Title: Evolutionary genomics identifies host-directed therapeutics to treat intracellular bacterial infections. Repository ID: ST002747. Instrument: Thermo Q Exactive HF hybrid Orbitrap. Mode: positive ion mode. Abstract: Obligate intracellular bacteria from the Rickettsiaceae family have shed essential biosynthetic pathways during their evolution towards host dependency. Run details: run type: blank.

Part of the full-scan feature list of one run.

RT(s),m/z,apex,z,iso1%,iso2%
254,196.1589,3.0e5,-,-,-
254,125.1073,1.7e5,-,-,-
254,152.1070,8.1e4,-,-,-
254,196.1553,1.0e5,-,-,-
255,107.0702,2.0e5,-,-,-
255,142.9620,1.3e5,-,-,-
255,182.9753,1.1e5,-,-,-
255,197.1681,9.4e4,-,-,-
256,214.0799,4.1e5,-,-,-
256,214.0300,1.7e5,-,-,-
256,72.0444,1.6e5,-,-,-
257,214.0669,9.8e4,-,-,-
257,123.0916,4.6e5,-,-,-
257,123.0552,1.0e6,-,-,-
257,371.3267,1.1e5,-,-,-
257,98.0601,9.7e4,-,-,-
257,182.0221,9.6e4,-,-,-
257,196.2213,9.1e4,-,-,-
258,196.1832,1.0e5,-,-,-
258,116.0818,3.1e5,-,-,-
259,114.0913,1.2e6,-,-,-
259,191.1277,1.1e5,-,-,-
259,179.1278,8.9e4,-,-,-
259,84.0808,1.1e6,-,-,-
259,116.0706,9.2e5,-,-,-
259,131.9297,1.9e5,-,-,-
259,95.0855,1.9e5,-,-,-
259,182.9946,1.3e5,-,-,-
259,196.1185,9.8e4,-,-,-
260,61.0398,1.1e6,-,-,-
260,182.9934,1.2e5,-,-,-
260,256.1753,1.7e5,-,-,-
260,300.2015,1.3e5,-,-,-
261,140.9958,3.9e5,-,-,-
261,158.1287,1.7e5,-,-,-
261,178.0800,5.2e5,-,-,-
261,113.9637,1.1e6,-,-,-
261,110.5217,1.3e5,-,-,-
261,201.9757,1.1e5,-,-,-
262,135.1015,7.3e5,-,-,-
262,239.1488,2.3e5,-,-,-
262,197.1674,1.5e5,-,-,-
262,129.1021,8.2e4,-,-,-
262,214.0655,9.1e4,-,-,-
263,61.0398,1.1e6,-,-,-
263,214.0799,4.9e5,-,-,-
263,196.1611,2.2e5,-,-,-
263,74.0936,1.0e5,-,-,-
263,80.0494,1.2e6,-,-,-
263,142.9619,1.8e5,-,-,-
264,110.0200,1.2e6,-,-,-
264,75.0998,6.1e5,-,-,-
264,152.0705,4.7e5,-,-,-
264,171.9928,8.6e4,-,-,-
264,61.0398,1.1e6,-,-,-
264,156.1131,1.4e5,-,-,-
264,210.1485,7.6e4,-,-,-
265,77.0390,3.6e5,-,-,-
265,213.2114,1.0e5,-,-,-
265,214.0671,9.7e4,-,-,-
266,214.1013,6.4e5,-,-,-
266,214.0989,5.8e5,-,-,-
266,214.1051,2.6e5,-,-,-
266,214.1118,9.9e4,-,-,-
266,236.0734,8.5e4,-,-,-
266,80.0495,1.2e6,-,-,-
266,182.9753,1.3e5,-,-,-
266,182.9941,1.1e5,-,-,-
266,95.9734,7.9e4,-,-,-
266,786.5995,1.3e5,-,-,-
267,214.0700,1.7e5,-,-,-
267,119.0855,1.0e5,-,-,-
268,104.1069,1.9e5,-,-,-
268,144.0655,1.8e5,-,-,-
268,103.9557,1.7e5,-,-,-
268,758.5680,1.4e5,1,59,-
268,746.6045,7.4e4,-,-,-
269,760.5846,4.1e5,1,45,10
269,550.3499,1.4e5,-,-,-
269,196.1552,1.2e5,-,-,-
269,113.9637,1.2e6,-,-,-
269,98.5120,7.7e5,-,-,-
270,141.0658,2.4e5,-,-,-
270,69.0448,9.6e4,-,-,-
270,753.6124,2.1e5,1,48,-
270,196.1557,9.8e4,-,-,-
270,117.1022,8.3e4,-,-,-
271,211.1691,7.4e4,-,-,-
271,732.5529,3.3e5,-,-,-
272,196.1610,2.4e5,-,-,-
272,182.9774,1.3e5,-,-,-
272,182.9940,1.2e5,-,-,-
272,532.3027,9.4e4,-,-,-
272,158.9722,9.0e4,-,-,-
272,94.0651,1.6e5,-,-,-
272,89.1154,8.2e4,-,-,-
273,733.5562,1.6e5,1,73,-
273,124.0868,7.7e4,-,-,-
273,139.0501,7.4e4,-,-,-
274,97.0760,1.5e5,-,-,-
